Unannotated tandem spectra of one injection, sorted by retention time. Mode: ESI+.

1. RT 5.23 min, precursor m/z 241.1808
mz = np.array([241.1798,227.9487,211.9862,202.9366,199.1249,197.1389,196.1309,180.9492,175.1239,139.0202,123.0125])
intensity = np.array([100,7,6,6,7,9,5,5,7,9,7])

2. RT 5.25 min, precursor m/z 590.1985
mz = np.array([590.2048,587.2332,555.9622,526.0707,516.1655,474.4968,423.1572,422.1575,421.1601,419.0014,407.1401,405.1450,404.1492,403.1577,346.0728,343.1608,334.0948,290.0140,268.0587,245.1337,143.1652,142.1630])
intensity = np.array([57,12,13,13,12,13,27,26,100,12,14,46,15,50,15,22,12,20,11,12,11,38])

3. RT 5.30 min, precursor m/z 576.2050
mz = np.array([576.2010,574.2073,560.1904,559.6601,559.2023,557.1972,556.1891,534.9559,407.1583,405.1707,390.1504,389.1520,388.1454,387.1571,333.0856,331.0913,303.0517,227.0511,223.0318,189.9224,178.0853,140.1499])
intensity = np.array([65,75,14,10,15,12,15,10,16,13,11,75,10,100,10,23,10,10,11,10,9,18])

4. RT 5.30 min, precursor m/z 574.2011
mz = np.array([574.2040,558.2047,556.1788,551.0557,539.9576,534.1002,511.2784,495.0462,447.2408,390.1136,389.1477,389.0001,388.1536,387.1554,347.1038,333.0844,332.0963,331.0894,295.1179,286.0639,205.0896,130.1578])
intensity = np.array([100,15,8,6,8,6,10,6,6,6,24,7,14,65,6,13,11,14,10,6,6,6])

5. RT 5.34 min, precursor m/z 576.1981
mz = np.array([576.2022,574.2048,557.2114,556.1929,555.2930,544.3672,543.3618,503.4689,456.9776,409.1529,391.1553,390.1538,389.1483,388.1571,387.1508,337.2141,334.0882,331.0912,330.0890,330.0313,228.9871,213.0230])
intensity = np.array([81,65,13,29,11,14,13,10,10,10,25,21,77,22,100,10,14,10,11,10,10,11])

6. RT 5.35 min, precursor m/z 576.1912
mz = np.array([574.2023,559.1920,558.1978,556.1907,553.6272,527.4996,527.2391,405.1564,390.1544,389.1515,388.1531,387.1535,348.1193,347.1037,333.0878,331.0958,304.0446,297.0121,285.9150,225.0498,189.0818,142.1590])
intensity = np.array([79,10,20,9,8,8,9,17,12,68,22,100,8,9,11,21,10,8,7,17,9,9])

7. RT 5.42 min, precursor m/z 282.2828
mz = np.array([282.2808,280.2762,280.0979,278.9516,269.0875,267.9970,264.2685,260.9748,252.2791,252.2176,249.0056,245.2320,239.1744,237.1017,234.1353,217.0167,209.1453,206.9988,136.0670,113.0658,110.1082,97.1111])
intensity = np.array([100,8,10,7,8,8,8,13,9,9,7,8,10,8,10,9,9,9,9,8,12,9])

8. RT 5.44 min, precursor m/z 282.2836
mz = np.array([282.2831,279.1712,278.0638,270.0492,264.2557,264.0952,253.9912,252.2769,250.1061,247.9496,215.1273,207.0183,196.0694,190.9152,163.1562,139.1066,123.1229,118.9276,107.0834,95.0941,87.0696,83.0555])
intensity = np.array([100,7,8,6,7,10,8,16,7,13,6,10,6,7,7,7,11,8,6,9,7,6])

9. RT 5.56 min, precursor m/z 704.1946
mz = np.array([704.1990,649.5208,644.0052,625.0348,621.0427,530.1661,528.1608,516.1827,514.1632,513.1559,512.1499,511.1617,510.1498,458.0847,456.0775,383.0150,352.1801,348.0457,346.0317,327.0860,184.0680,155.0445])
intensity = np.array([75,11,13,11,14,39,22,14,11,19,77,43,100,13,18,18,11,11,19,14,12,14])

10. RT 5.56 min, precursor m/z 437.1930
mz = np.array([437.1917,422.2782,406.0606,404.2364,397.2794,373.2311,370.0155,330.9194,322.8327,300.2587,299.2592,290.1119,268.2647,260.1566,232.9239,177.0583,175.1188,168.0109,161.1380,155.0159,113.0117,85.1079])
intensity = np.array([37,10,13,8,8,15,8,7,10,17,100,8,13,7,8,7,9,8,10,14,9,8])

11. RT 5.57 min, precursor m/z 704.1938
mz = np.array([677.4946,532.2961,529.1782,528.1866,528.1530,513.7155,513.1499,512.1526,511.1574,510.1522,510.1015,471.5697,456.0865,386.3824,385.0176,377.0567,348.0316,346.0386,327.0794,279.9066,184.0783,183.0315])
intensity = np.array([24,23,15,28,21,15,50,81,29,100,27,15,32,19,17,20,20,18,26,18,55,17])

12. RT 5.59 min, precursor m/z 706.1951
mz = np.array([706.1897,704.1986,698.1077,644.0051,530.1541,528.1559,515.1671,514.1526,513.1423,512.1465,510.1480,456.0927,399.1296,387.0097,385.0089,376.0640,349.0572,346.0314,327.0979,184.0781,142.1630,130.1604])
intensity = np.array([51,38,12,25,13,13,14,35,16,68,100,12,11,12,29,19,11,19,14,17,14,12])

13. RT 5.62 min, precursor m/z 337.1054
mz = np.array([337.1056,335.2617,335.1898,326.9028,317.1778,315.2346,279.9296,272.9374,267.8821,267.1136,261.1064,230.9311,227.1936,218.1221,211.2046,195.1277,195.0486,171.0150,161.0642,139.0424,125.0289,121.1108])
intensity = np.array([100,5,11,6,7,5,9,6,7,7,5,5,5,7,9,7,5,9,7,8,6,5])

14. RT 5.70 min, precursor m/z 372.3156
mz = np.array([372.3138,367.8667,353.8400,349.1743,339.0024,284.0452,280.0781,267.0949,246.0672,243.9448,229.0816,227.1803,211.2137,201.0027,199.1525,198.0159,186.9398,180.9654,123.1180,105.0501,85.0351,84.9677])
intensity = np.array([100,7,8,17,12,8,9,9,8,8,9,7,12,8,7,8,10,7,11,9,20,8])

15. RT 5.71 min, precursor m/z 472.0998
mz = np.array([472.1026,458.0821,457.0861,456.0894,455.0962,454.0914,443.2368,418.4645,417.1028,415.0262,413.3279,408.0326,362.0515,357.2741,350.0311,348.0300,346.0322,340.0873,313.0771,276.0954,259.1306,136.9224])
intensity = np.array([40,11,12,100,41,79,10,11,9,10,9,17,13,9,16,18,40,11,12,12,11,9])

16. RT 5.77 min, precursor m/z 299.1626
mz = np.array([299.1649,297.1283,291.7787,286.1593,282.2889,282.2422,280.2451,270.2854,256.1054,255.1610,254.2588,231.0631,226.2265,219.2054,216.1580,214.9028,169.0935,150.8991,114.0379,107.0947,103.0558,102.0616])
intensity = np.array([100,12,10,13,23,12,16,41,11,15,13,18,15,12,11,12,10,12,14,11,14,11])

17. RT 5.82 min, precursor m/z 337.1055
mz = np.array([337.1080,335.3205,333.1208,304.0461,303.2262,295.2041,291.0351,263.1941,248.9882,222.0095,194.9555,187.0204,186.9253,179.1096,86.1087])
intensity = np.array([100,8,6,8,6,6,6,8,6,6,6,11,7,12,7])

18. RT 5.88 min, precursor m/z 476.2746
mz = np.array([476.2802,474.0987,458.1012,457.0769,456.0832,433.2387,424.6596,354.2830,348.0332,339.2971,314.2731,313.2747,311.0627,303.0726,295.2913,292.1170,276.0940,249.0069,217.1627,195.0065,176.9991,116.0626])
intensity = np.array([100,13,10,18,42,51,9,10,37,10,13,38,10,8,9,12,16,12,10,9,9,9])

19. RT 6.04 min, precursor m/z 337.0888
mz = np.array([319.7185,319.2202,316.0451,310.0180,298.9643,280.8854,279.1343,273.0995,267.1214,266.1207,246.9874,240.0571,226.0213,221.0473,198.9708,158.1133,128.9969])
intensity = np.array([79,70,52,82,64,61,58,70,64,67,88,67,48,64,64,94,100])

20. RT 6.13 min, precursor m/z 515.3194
mz = np.array([515.3192,513.8121,513.3422,513.3055,478.2657,459.2493,443.2037,428.1737,417.2367,413.2389,322.9617,315.2847,314.2837,313.2718,313.1381,228.9610,184.0794,146.9839,143.0127,104.1129,97.1050,86.1049])
intensity = np.array([100,8,7,5,6,27,4,5,5,5,6,4,6,10,5,4,6,12,4,31,4,8])

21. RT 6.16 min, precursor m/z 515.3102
mz = np.array([515.3124,477.2652,459.2466,447.4964,431.0833,426.7568,410.0085,368.1430,314.2873,313.2748,281.0232,268.1555,257.2331,213.1710,197.1271,176.9643,163.0159,146.9832,104.1136,88.0459,86.0999,85.1063])
intensity = np.array([100,9,72,10,9,9,9,8,10,14,8,8,9,12,13,8,8,18,62,9,7,8])

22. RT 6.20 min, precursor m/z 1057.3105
mz = np.array([533.1579,532.1611,531.1657,530.1597,529.1634,528.1633,514.1486,513.1515,512.1534,511.1545,510.1512,470.0990,456.0931,385.0157,383.0178,351.0517,350.0510,348.0274,348.0016,346.0368,328.0907])
intensity = np.array([3,19,24,73,36,100,8,13,36,16,41,5,5,4,7,4,3,3,4,9,4])

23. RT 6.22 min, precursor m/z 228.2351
mz = np.array([228.2347,211.9904,207.0571,195.1154,191.1820,187.9927,171.0607,158.1565,144.1496,139.0981,124.0613,123.1053])
intensity = np.array([100,4,6,14,4,4,4,6,7,4,8,4])

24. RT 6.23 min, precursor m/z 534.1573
mz = np.array([534.1577,532.1583,531.1642,516.1486,515.1495,514.1467,513.1519,458.0852,457.0883,387.0116,386.0161,352.0435,351.0397,350.0323,349.0331,348.0305,347.0357,329.0802,327.0813,278.1077,277.1001,276.0961])
intensity = np.array([14,100,49,10,27,86,50,15,10,10,4,4,6,14,16,24,6,8,5,4,5,8])

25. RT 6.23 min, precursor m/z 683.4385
mz = np.array([683.4346,639.8283,639.2681,629.1185,624.6830,624.3056,612.7404,597.3267,593.5718,565.4761,555.1011,539.5239,376.7787,366.9986,348.0632,334.1077,292.8799,287.1598,268.9067,264.8490,208.0211,200.1097])
intensity = np.array([100,5,6,5,9,5,4,8,4,5,5,4,5,5,4,5,4,4,4,4,5,6])

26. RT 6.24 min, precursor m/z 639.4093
mz = np.array([639.4091,637.3787,636.4752,620.0459,593.0881,535.2934,490.1464,471.7382,447.2490,375.1666,353.1891,349.2310,348.9072,241.8504,223.1009,215.0928,210.9747,206.9938,190.9604,184.1174,168.1055,156.0865])
intensity = np.array([100,5,4,5,5,5,4,6,5,4,5,5,4,4,6,5,5,4,4,5,4,6])

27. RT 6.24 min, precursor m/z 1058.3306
mz = np.array([534.1505,533.1640,532.1556,531.1611,530.1594,529.1693,528.1611,514.1453,513.1412,512.1513,511.1536,510.1549,458.0827,457.0941,456.0905,454.0946,385.0124,350.0384,349.0317,348.0389,347.0329,346.0298])
intensity = np.array([4,10,25,22,100,30,86,11,6,42,16,34,3,5,4,11,4,4,4,10,3,11])

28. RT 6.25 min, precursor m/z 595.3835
mz = np.array([595.3811,593.3290,592.9582,573.0737,509.2740,503.2784,475.7643,424.7512,376.1961,333.1745,313.2879,299.1483,266.9139,230.9977,218.0424,186.0868,178.1324,170.0938,153.1282,133.0904,120.0854,119.9974])
intensity = np.array([100,3,3,4,5,2,3,4,2,3,4,3,3,3,3,2,3,3,3,3,3,4])

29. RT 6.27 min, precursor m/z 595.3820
mz = np.array([595.3796,591.8806,576.4877,556.2695,510.2821,482.1521,469.2432,456.1940,442.2258,421.1047,408.9915,313.2768,313.0444,293.0589,287.0816,259.1004,252.0707,215.9712,207.0652,200.1059,196.9203,181.0661])
intensity = np.array([100,2,2,2,2,2,2,2,2,2,2,4,2,2,1,2,2,2,2,2,1,2])

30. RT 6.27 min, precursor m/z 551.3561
mz = np.array([551.3562,549.3676,548.2900,548.1619,520.7612,512.0917,511.0395,465.2422,403.6913,400.6748,392.1872,388.1628,376.0989,347.1455,339.2259,322.7212,304.1502,286.1746,240.8890,228.9794,143.0469,142.0614])
intensity = np.array([100,2,3,2,2,2,2,3,1,2,2,2,2,1,2,1,2,2,2,2,2,2])

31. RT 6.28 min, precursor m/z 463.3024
mz = np.array([463.3049,461.2644,461.1298,460.2775,453.3597,418.2371,402.2522,385.9801,377.1993,341.3085,310.3176,309.2010,293.3089,292.3149,288.8584,235.9481,219.1040,199.0965,192.8983,186.0937,124.9446,104.1124])
intensity = np.array([100,2,1,2,2,1,2,1,4,1,2,2,3,2,1,2,2,2,2,1,2,2])

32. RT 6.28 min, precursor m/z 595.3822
mz = np.array([595.3813,593.6464,586.9919,555.1497,523.2047,512.8598,509.2691,497.1920,494.8022,492.8818,470.2081,447.2316,444.7895,415.2168,339.2295,337.3227,309.1280,303.0441,265.0021,200.1073,133.0986,104.1143])
intensity = np.array([100,3,3,3,4,2,5,4,3,3,3,3,3,3,3,3,3,2,4,4,2,5])

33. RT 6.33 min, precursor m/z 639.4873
mz = np.array([639.4883,376.2489,375.2445,358.2339,357.2318,341.2265,340.2253,339.2220,321.2138])
intensity = np.array([95,8,36,20,100,5,20,96,21])

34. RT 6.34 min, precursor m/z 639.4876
mz = np.array([639.4884,557.5512,548.2776,524.3351,507.2169,491.3449,437.7498,376.2522,375.2415,359.2368,358.2295,357.2334,357.1650,355.1759,341.2164,340.2258,339.2211,332.2271,322.2118,321.2153,321.1396,282.9543])
intensity = np.array([100,5,4,4,4,4,4,11,40,6,13,47,5,4,5,26,92,6,9,14,4,4])

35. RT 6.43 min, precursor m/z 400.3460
mz = np.array([400.3421,398.3372,383.3844,378.0062,366.0887,336.1086,327.1321,311.1963,279.2311,276.9059,270.2390,249.1199,239.2405,236.2431,163.9555,151.9819,139.0283,133.9794,133.1063,124.0880,113.0270,85.0358])
intensity = np.array([100,10,4,7,4,4,5,5,6,7,5,4,4,4,4,4,4,4,7,5,6,17])

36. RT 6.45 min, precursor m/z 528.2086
mz = np.array([514.1465,513.1534,512.1500,511.1555,510.1523,456.0871,455.0893,454.0904,385.0153,383.0168,350.0443,349.0361,348.0346,347.0360,346.0330,329.0804,327.0831,313.0766,312.0707,278.1112,277.1029,276.0963])
intensity = np.array([15,25,94,36,100,15,5,18,9,11,8,6,29,13,47,5,15,6,6,6,5,11])

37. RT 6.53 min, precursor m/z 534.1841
mz = np.array([532.1580,531.1627,516.1465,515.1488,514.1479,513.1521,459.0851,458.0851,457.0900,387.0128,386.0181,352.0424,351.0422,350.0300,349.0341,348.0296,347.0369,329.0790,312.0603,278.1093,277.0970,276.0978])
intensity = np.array([100,41,12,26,84,48,4,11,9,10,6,4,5,17,16,25,5,9,4,4,5,5])

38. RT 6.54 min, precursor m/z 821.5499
mz = np.array([821.5491,783.5760,766.7952,730.7406,649.2450,620.9124,566.5445,564.7506,560.5047,529.1226,528.1720,487.5580,418.9758,413.2697,356.2727,353.9580,350.3001,333.0481,182.9296,176.9528,173.0176,106.1166])
intensity = np.array([100,8,7,6,7,6,15,7,6,6,7,6,7,6,8,6,6,10,6,10,7,6])

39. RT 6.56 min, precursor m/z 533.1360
mz = np.array([531.1634,530.1603,516.1467,515.1498,514.1484,513.1541,512.1497,458.0854,457.0904,456.0873,385.0144,350.0406,349.0367,348.0310,347.0361,346.0333,329.0800,327.0840,278.1111,277.1012,276.0964,130.1657])
intensity = np.array([58,100,5,13,46,42,94,7,6,18,9,11,11,32,6,13,6,8,5,5,12,4])

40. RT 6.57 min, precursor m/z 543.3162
mz = np.array([543.3149,541.3349,506.0101,505.2525,504.1983,499.2594,497.3196,489.7303,487.5169,475.3326,419.2950,369.3408,346.0421,343.1713,341.1349,313.2756,273.0576,253.1372,240.2474,159.0915,142.1623,88.0480])
intensity = np.array([100,3,4,3,3,3,17,5,4,7,3,5,4,4,4,7,3,6,4,3,3,3])

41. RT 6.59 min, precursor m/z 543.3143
mz = np.array([543.3126,532.7556,523.7741,522.5867,513.1287,497.3120,492.5154,488.3603,482.2340,475.3170,466.5620,423.0670,383.9992,341.2683,315.1890,314.2801,239.2385,189.0765,103.0474,101.0266,99.1235,85.0357])
intensity = np.array([100,4,6,6,4,14,5,4,4,6,4,5,4,6,6,7,7,4,4,4,4,5])

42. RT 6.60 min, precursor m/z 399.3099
mz = np.array([399.3089,397.2998,379.0048,376.2845,371.1321,369.0027,368.0044,367.0034,357.2379,356.2271,341.0891,339.2172,310.2791,299.1600,296.2896,283.1346,264.2780,184.0765,176.9465,162.9370,129.0978,85.0356])
intensity = np.array([100,6,3,3,4,4,6,7,4,5,5,4,4,4,3,4,7,5,3,4,4,10])

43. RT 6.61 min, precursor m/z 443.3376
mz = np.array([443.3399,441.2641,440.2048,425.4292,421.2919,400.2881,399.0663,370.9164,370.1519,356.3099,356.2036,332.9525,330.0432,284.1577,269.9591,257.1639,214.1698,205.0654,163.1565,130.9714,93.0778,83.0934])
intensity = np.array([100,5,4,6,4,5,7,5,9,8,6,4,6,5,5,6,6,5,4,6,5,6])

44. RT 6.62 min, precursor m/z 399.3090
mz = np.array([399.3078,387.2458,359.8237,354.8990,342.0444,335.9911,329.0309,316.9802,315.1582,313.0108,300.6894,292.8219,243.9386,227.1761,218.9634,199.0449,195.9269,187.1577,174.0497,139.0910,125.0283,77.0440])
intensity = np.array([100,4,5,5,5,5,6,4,5,4,4,5,4,6,4,5,5,5,4,8,6,7])

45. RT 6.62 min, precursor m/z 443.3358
mz = np.array([443.3377,423.3577,391.0800,346.8947,336.1081,273.2169,270.1735,259.0881,247.2142,234.9966,233.1977,227.1345,222.0957,208.9005,184.0752,173.0257,160.1249,155.0173,152.8953,149.0329,121.0302,119.0916])
intensity = np.array([100,8,9,6,5,6,6,8,6,6,8,9,6,11,7,6,6,10,6,8,6,5])

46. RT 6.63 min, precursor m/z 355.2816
mz = np.array([353.2761,338.3665,332.3062,331.2215,263.2394,230.1188,203.1802,155.1464,151.1534,149.1360,147.1253,137.1408,129.0795,123.0721,109.1059,95.0262,90.9838,86.0550,85.1097,82.0781,81.0816,75.0520])
intensity = np.array([27,33,55,24,100,33,22,29,21,25,24,36,23,22,25,42,25,28,23,22,63,37])

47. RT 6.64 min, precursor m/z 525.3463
mz = np.array([525.3516,512.1520,511.1548,510.1506,468.1095,456.0867,454.0869,383.0138,350.0428,348.0422,347.0360,346.0323,341.3087,341.0990,340.0981,327.0821,313.0801,312.0736,277.1012,276.0968,142.1673,130.1639])
intensity = np.array([11,18,22,100,6,7,18,9,5,16,8,45,8,5,4,13,5,5,5,10,4,5])

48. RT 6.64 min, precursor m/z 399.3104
mz = np.array([399.3069,397.2504,397.2147,396.9662,377.9953,374.8969,366.9968,360.9514,357.1613,343.2008,331.0362,287.1305,286.2630,284.8132,264.2888,246.9853,226.9183,201.1691,184.0768,177.0195,133.9751,85.0352])
intensity = np.array([100,5,5,4,4,6,5,4,5,6,10,6,5,10,9,7,5,5,5,5,4,5])

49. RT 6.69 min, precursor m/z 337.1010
mz = np.array([335.1369,335.0901,333.2078,322.2084,317.2385,302.0634,300.1130,299.9387,297.0669,289.1697,263.9058,262.2185,262.0909,249.2196,247.0125,228.9805,217.0833,203.0553,139.0381,137.0262,123.1214])
intensity = np.array([73,48,36,68,45,70,100,66,43,55,50,50,57,45,39,39,43,45,61,66,57])

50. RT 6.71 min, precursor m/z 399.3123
mz = np.array([399.3075,397.3049,390.2607,379.0029,367.0031,357.0043,341.2787,337.1588,333.6604,326.0749,317.2534,302.1355,282.9600,275.1270,262.9280,223.1681,219.0273,200.9559,199.0735,169.0381,163.1491,136.0153])
intensity = np.array([100,6,5,7,3,4,4,3,6,3,5,4,4,5,7,3,4,4,4,4,4,3])

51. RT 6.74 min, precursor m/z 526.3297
mz = np.array([524.3732,512.1571,511.1526,510.1537,508.3047,454.0917,421.2686,385.0169,348.0294,347.0484,346.0321,342.3133,341.3111,327.0889,291.1177,278.1172,260.0527,185.0757,184.0770,173.0323,125.0105,106.0564])
intensity = np.array([53,60,43,100,25,18,28,21,24,17,63,22,79,15,15,22,21,14,83,17,29,25])

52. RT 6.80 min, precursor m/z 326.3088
mz = np.array([326.3047,324.2799,310.2673,309.2906,309.1446,309.0973,308.3047,308.2500,275.1493,266.8503,266.2551,247.2508,245.1555,245.0710,228.9818,214.9679,176.1142,144.1104,121.1041,97.1065,93.0776,79.0610])
intensity = np.array([100,9,6,6,6,5,9,7,11,6,6,5,5,6,6,7,6,7,6,7,6,6])

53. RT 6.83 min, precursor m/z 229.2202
mz = np.array([229.2223,224.9390,209.2046,193.9116,187.1758,186.9617,186.9404,159.1395,154.1345,135.1037,131.1061,111.1141,104.0832,103.0814,99.0855,97.0992,89.0664,85.1085,83.0942])
intensity = np.array([100,8,12,7,6,8,12,15,10,6,7,11,8,7,5,7,20,12,9])

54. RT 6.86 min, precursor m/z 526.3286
mz = np.array([524.3714,512.1442,511.1565,510.1508,508.3033,456.0840,455.9550,427.2633,420.1329,419.1333,396.1733,383.0150,346.0352,341.3042,184.0764,106.0564,104.1146,100.9149,95.0895,88.0495,79.0615,77.0298])
intensity = np.array([16,11,16,29,7,7,6,7,6,7,6,6,8,34,100,24,14,7,9,6,6,8])

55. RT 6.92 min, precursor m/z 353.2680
mz = np.array([353.2677,351.7540,351.2559,332.2955,331.3034,331.2152,264.2693,247.0677,246.0337,212.8870,199.0124,184.0723,168.0276,148.9949,147.0879,131.0889,127.0979,119.0913,113.1399,93.0415,83.0947,77.0151])
intensity = np.array([100,6,7,8,19,5,6,8,8,7,6,7,5,6,9,6,7,7,6,7,12,5])

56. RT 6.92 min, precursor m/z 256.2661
mz = np.array([256.2661,239.2357,188.0032,167.0357,158.9874,157.0362,126.0321,125.1002,123.1252,121.1138,117.0744,113.9607,97.1070,81.0787])
intensity = np.array([100,11,13,8,4,6,7,5,6,4,4,5,5,20])

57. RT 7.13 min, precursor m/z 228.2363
mz = np.array([228.2353,222.1400,217.0079,207.1362,204.9692,182.1073,165.1002,116.1146,109.1084,100.1284,97.1053,83.0932,80.9579])
intensity = np.array([100,9,6,7,8,7,6,11,11,8,8,5,6])

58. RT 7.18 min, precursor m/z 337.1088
mz = np.array([303.1753,273.1458,265.0245,236.8702,207.0681,195.0558,191.0097,185.0228,178.9118,177.0251,110.1020,84.0510])
intensity = np.array([54,54,77,69,97,100,54,80,51,60,80,60])

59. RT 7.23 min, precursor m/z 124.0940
mz = np.array([124.0934,123.1005])
intensity = np.array([100,15])

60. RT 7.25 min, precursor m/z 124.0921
mz = np.array([124.0925,115.9733])
intensity = np.array([100,7])

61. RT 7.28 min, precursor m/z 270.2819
mz = np.array([270.2815,253.2276,210.9204,200.9169,187.1360,152.0766,142.1226,115.0990])
intensity = np.array([100,6,9,6,6,9,6,9])

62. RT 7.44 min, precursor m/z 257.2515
mz = np.array([257.2490,201.1918,191.1586,177.1590,174.0999,137.0628,131.1114,121.0908,119.0916,117.0938,111.0847,103.0823,97.1092,93.0721,89.0657,86.1141,85.1079,75.0562])
intensity = np.array([100,4,7,6,6,6,6,6,6,6,12,11,15,8,9,7,17,5])

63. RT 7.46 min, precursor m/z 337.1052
mz = np.array([337.1062,335.3569,335.2355,331.2126,331.1815,326.9091,319.1719,313.2089,308.9036,307.1255,296.0569,295.8848,294.2245,281.1501,254.0952])
intensity = np.array([100,8,5,10,4,4,6,20,4,5,4,8,7,6,5])

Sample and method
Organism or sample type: Homo sapiens
Acquired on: impact
Time: day 12
Clinical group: healthy
Material: feces
Method: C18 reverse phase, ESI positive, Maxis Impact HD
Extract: ethanol-water (9:1)
Dataset: Malawi Legume Study
Accession: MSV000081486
